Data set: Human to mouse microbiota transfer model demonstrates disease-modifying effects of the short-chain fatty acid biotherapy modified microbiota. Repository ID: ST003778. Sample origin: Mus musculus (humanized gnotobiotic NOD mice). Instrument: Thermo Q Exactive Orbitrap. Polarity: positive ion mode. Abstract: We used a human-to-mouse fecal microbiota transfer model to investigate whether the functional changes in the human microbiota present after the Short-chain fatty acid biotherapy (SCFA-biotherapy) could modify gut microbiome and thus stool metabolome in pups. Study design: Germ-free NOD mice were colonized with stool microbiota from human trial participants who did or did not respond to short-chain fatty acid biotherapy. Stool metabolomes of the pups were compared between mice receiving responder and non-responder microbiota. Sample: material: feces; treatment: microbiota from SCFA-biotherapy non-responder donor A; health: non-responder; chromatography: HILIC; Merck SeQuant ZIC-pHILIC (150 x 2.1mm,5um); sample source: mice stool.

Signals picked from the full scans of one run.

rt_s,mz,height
477,263.113,1.5e6
477,154.061,1.4e6
477,268.155,1.2e6
477,196.061,1.1e6
478,288.145,4.2e6
478,245.103,2.9e6
478,369.178,1.8e6
478,173.093,1.6e6
478,468.254,1.2e6
478,297.109,1.2e6
478,448.220,9.8e5
478,167.082,9.4e5
478,701.494,9.0e5
479,194.118,2.4e6
479,233.103,2.2e6
479,134.081,1.8e6
480,252.087,3.7e6
480,301.086,2.5e6
480,360.192,1.7e6
480,207.075,1.5e6
480,399.188,1.4e6
480,478.240,1.3e6
480,406.208,1.2e6
480,205.098,1.1e6
480,195.123,9.5e5
481,309.144,2.9e6
481,315.154,2.5e6
481,248.103,1.6e6
481,294.119,1.6e6
481,270.110,9.2e5
482,224.059,3.7e6
482,322.128,2.3e6
482,397.113,1.8e6
482,213.124,3.7e6
482,414.140,1.5e6
482,286.108,1.4e6
482,186.096,1.4e6
482,375.195,1.2e6
483,111.044,4.2e6
483,208.100,3.1e6
483,318.098,2.7e6
483,381.112,2.1e6
483,282.110,1.8e6
483,268.104,1.8e6
483,217.071,1.3e6
483,169.077,9.8e5
483,290.172,9.3e5
483,278.161,9.0e5
484,189.088,3.5e6
484,214.071,2.5e6
484,128.050,2.1e6
484,495.246,1.9e6
484,211.119,1.6e6
484,257.102,1.5e6
484,287.103,1.4e6
484,236.128,1.3e6
484,115.050,1.3e6
484,201.124,1.3e6
484,138.055,1.1e6
484,118.065,9.9e5
485,334.142,1.8e6
485,349.140,1.4e6
485,171.085,1.3e6
485,395.181,9.5e5
486,186.077,4.5e6
486,219.134,3.3e6
486,164.107,2.0e6
486,270.154,1.8e6
486,343.160,1.6e6
486,389.171,8.8e5
487,228.124,4.0e6
487,130.087,1.3e6
487,285.109,9.4e5
487,266.125,9.3e5
487,347.180,9.0e5
488,377.146,2.2e6
488,629.279,1.7e6
488,195.113,1.5e6
488,148.097,1.3e6
488,305.125,1.1e6
488,391.208,8.7e5
489,150.092,2.1e6
489,336.121,1.9e6
490,228.135,2.5e6
490,378.175,1.8e6
490,144.983,1.5e6
490,205.119,1.2e6
490,280.130,1.0e6
491,239.139,4.0e6
491,228.098,2.5e6
491,213.107,2.1e6
491,335.124,1.4e6
491,423.178,1.2e6
491,326.160,1.1e6
491,637.386,1.1e6
492,141.066,2.0e6
492,260.078,1.9e6
492,259.076,1.4e6
492,343.152,1.3e6
493,304.166,3.0e6
493,168.066,2.3e6
493,150.055,9.2e5
493,241.118,4.7e6
493,240.087,4.5e6
493,224.140,4.0e6
493,346.177,3.8e6
493,322.177,3.1e6
493,351.155,2.6e6
493,344.133,2.4e6
493,222.098,1.3e6
493,244.082,1.2e6
493,452.323,1.0e6
493,409.211,1.0e6
493,369.142,9.8e5
494,313.119,4.0e6
494,301.176,1.5e6
494,402.151,1.4e6
494,250.129,9.8e5
495,335.174,1.8e6
495,435.178,1.0e6
495,468.254,1.0e6
495,201.088,1.0e6
495,406.171,8.9e5
495,286.311,8.9e5
496,276.145,3.2e6
496,252.109,2.9e6
497,441.187,3.5e6
497,331.167,2.9e6
497,371.196,1.4e6
497,357.166,1.4e6
497,338.172,1.3e6
497,394.198,1.1e6
497,247.109,1.1e6
497,143.082,9.1e5
497,383.147,9.1e5
498,128.082,4.1e6
498,194.082,3.9e6
498,375.174,2.4e6
498,133.032,2.3e6
498,264.145,1.6e6
498,395.202,1.4e6
498,273.109,1.3e6
498,295.151,1.0e6
498,378.118,9.9e5
498,364.160,9.7e5
499,220.098,1.3e6
499,399.188,9.8e5
500,265.118,2.5e6
500,361.285,1.2e6
501,200.104,1.9e6
501,342.119,1.7e6
501,397.172,1.5e6
502,219.087,4.2e6
502,237.124,1.8e6
502,330.155,1.4e6
502,368.219,9.5e5
503,159.085,3.5e6
503,284.112,3.2e6
503,182.118,2.7e6
503,306.119,2.1e6
503,204.066,1.2e6
503,345.166,9.9e5
503,207.106,8.8e5
503,307.202,1.9e6
503,373.234,1.6e6
503,219.106,1.5e6
503,255.098,1.3e6
503,221.122,1.0e6
504,178.107,3.4e6
504,312.106,2.8e6
504,226.083,2.2e6
504,317.170,2.2e6
504,380.195,2.2e6
504,209.056,1.7e6
504,319.202,1.7e6
504,291.108,1.3e6
504,296.162,1.1e6
504,100.076,8.8e5
505,342.170,1.6e6
505,263.140,1.4e6
505,187.061,1.3e6
505,291.134,1.3e6
505,356.134,1.3e6
505,402.118,1.1e6
505,278.139,8.7e5
506,169.061,1.3e6
506,152.035,1.2e6
506,194.093,1.1e6
506,274.141,1.1e6
506,114.055,9.5e5
507,336.157,1.4e6
507,206.049,1.2e6
507,218.093,1.1e6
508,252.098,1.7e6
508,328.154,1.6e6
508,166.087,1.1e6
508,399.177,1.0e6
508,366.168,9.6e5
509,243.087,4.7e6
509,283.079,1.7e6
509,388.160,1.4e6
509,385.142,1.3e6
509,343.161,9.2e5
509,411.178,9.1e5
510,213.088,2.4e6
510,287.161,2.3e6
510,292.118,2.2e6
510,586.177,2.0e6
510,277.118,1.4e6
510,358.149,1.0e6
510,319.150,9.8e5
510,356.183,9.5e5
511,112.076,1.5e6
511,332.198,9.9e5
511,193.092,9.3e5
511,353.135,9.0e5
512,152.071,3.6e6
512,306.134,1.3e6
512,424.209,1.0e6
512,339.190,8.9e5
513,260.161,3.6e6
513,184.097,2.9e6
513,313.154,1.5e6
513,578.330,1.1e6
514,154.087,1.2e6
514,250.094,2.6e6
514,263.113,1.3e6
514,284.162,1.1e6
515,278.125,2.3e6
515,337.212,1.4e6
515,141.114,1.2e6
515,454.236,1.0e6
516,301.139,2.2e6
516,203.092,1.4e6
516,232.108,1.2e6
516,429.166,1.2e6
516,309.108,1.1e6
516,285.095,1.1e6
517,289.119,3.1e6
517,302.123,1.9e6
517,433.200,1.7e6
517,365.135,9.4e5
518,170.093,2.9e6
518,184.061,2.3e6
518,268.129,2.0e6
518,359.161,1.7e6
518,241.102,8.7e5
519,144.066,4.6e6
519,172.109,1.1e6
519,308.161,9.8e5
519,373.281,9.3e5
520,338.183,2.0e6
520,246.145,1.8e6
520,318.155,1.4e6
520,218.049,1.0e6
520,265.138,9.0e5
521,268.105,4.2e6
521,250.071,1.2e6
521,369.142,1.2e6
521,179.082,1.1e6
521,117.074,8.8e5
522,164.092,3.6e6
522,231.106,2.4e6
522,322.213,1.9e6
522,327.170,1.6e6
522,181.098,1.1e6
522,440.177,9.5e5
522,259.202,9.0e5
522,396.129,8.9e5
523,204.124,4.4e6
523,289.093,2.2e6
523,216.098,2.1e6
524,175.083,3.7e6
524,361.176,1.4e6
524,452.323,9.4e5
524,344.199,2.0e6
524,300.107,2.0e6
524,180.075,1.5e6
524,350.164,1.5e6
524,280.155,1.4e6
524,281.077,1.2e6
524,266.187,1.0e6
525,196.109,2.2e6
525,301.090,1.0e6
525,411.178,1.0e6
525,390.203,9.9e5
525,356.183,9.5e5
526,188.038,2.5e6
526,313.152,2.4e6
526,362.181,1.8e6
526,465.189,1.6e6
526,216.069,1.0e6
526,229.082,9.5e5
527,448.220,4.7e6
527,284.149,3.5e6
527,407.193,2.0e6
527,435.236,2.0e6
527,197.065,1.4e6
527,251.139,1.1e6
527,338.139,1.1e6
527,227.112,1.1e6
527,155.082,1.0e6
527,350.124,9.4e5
528,399.190,1.7e6
528,365.183,1.3e6
528,197.129,8.9e5
529,331.130,1.0e6
530,382.114,1.6e6
530,203.056,1.4e6
530,401.208,1.3e6
530,859.193,1.3e6
530,472.208,1.2e6
530,334.150,1.2e6
530,193.098,9.0e5
531,128.071,3.3e6
531,244.098,2.5e6
531,224.112,2.2e6
531,334.177,1.1e6
531,455.117,1.1e6
531,167.046,1.0e6
531,205.098,9.6e5
532,215.139,4.4e6
532,225.124,3.8e6
532,280.129,2.1e6
532,126.092,1.3e6
532,450.227,1.1e6
532,283.165,1.0e6
533,111.044,2.5e6
533,204.044,1.6e6
533,238.094,1.4e6
533,130.087,9.4e5
534,208.097,4.1e6
534,204.087,3.5e6
534,343.151,1.9e6
534,465.272,1.4e6
534,290.175,1.1e6
534,266.125,9.3e5
534,224.129,3.1e6
534,257.133,1.7e6
534,305.150,1.2e6
535,171.095,2.5e6
535,313.090,1.3e6
535,318.098,1.1e6
535,255.146,1.0e6
535,257.102,9.7e5
536,432.198,2.6e6
536,255.098,1.2e6
537,260.092,3.9e6
537,227.140,3.2e6
537,279.096,1.7e6
537,341.185,1.3e6
537,253.130,1.1e6
537,323.197,1.1e6
537,454.235,1.0e6
538,292.191,2.2e6
538,255.086,1.4e6
538,411.177,1.1e6
539,167.082,1.3e6
539,151.062,1.1e6
539,233.092,9.5e5
539,211.072,9.4e5
539,360.129,9.4e5
540,231.114,3.2e6
540,406.158,1.7e6
540,434.166,1.3e6
540,192.078,9.0e5
540,324.204,8.9e5
541,181.072,1.3e6
541,231.052,1.1e6
541,288.123,9.7e5
543,382.209,1.6e6
543,99.055,1.4e6
543,282.154,1.3e6
543,259.080,1.1e6
544,234.134,4.7e6
544,312.144,1.9e6
544,333.164,1.4e6
544,354.118,9.6e5
544,210.088,4.6e6
544,829.183,1.4e6
544,330.183,1.4e6
544,333.145,1.1e6
544,382.148,8.8e5
545,234.077,4.7e6
545,246.087,3.2e6
545,477.235,1.6e6
545,365.207,1.4e6
545,337.176,1.1e6
545,191.082,1.1e6
546,117.055,3.3e6
546,358.149,1.9e6
546,396.128,1.0e6
546,364.160,1.0e6
546,440.177,9.7e5
546,393.166,9.1e5
546,356.133,8.9e5
546,243.097,8.8e5
547,250.180,3.1e6
547,289.213,1.8e6
547,295.165,1.1e6
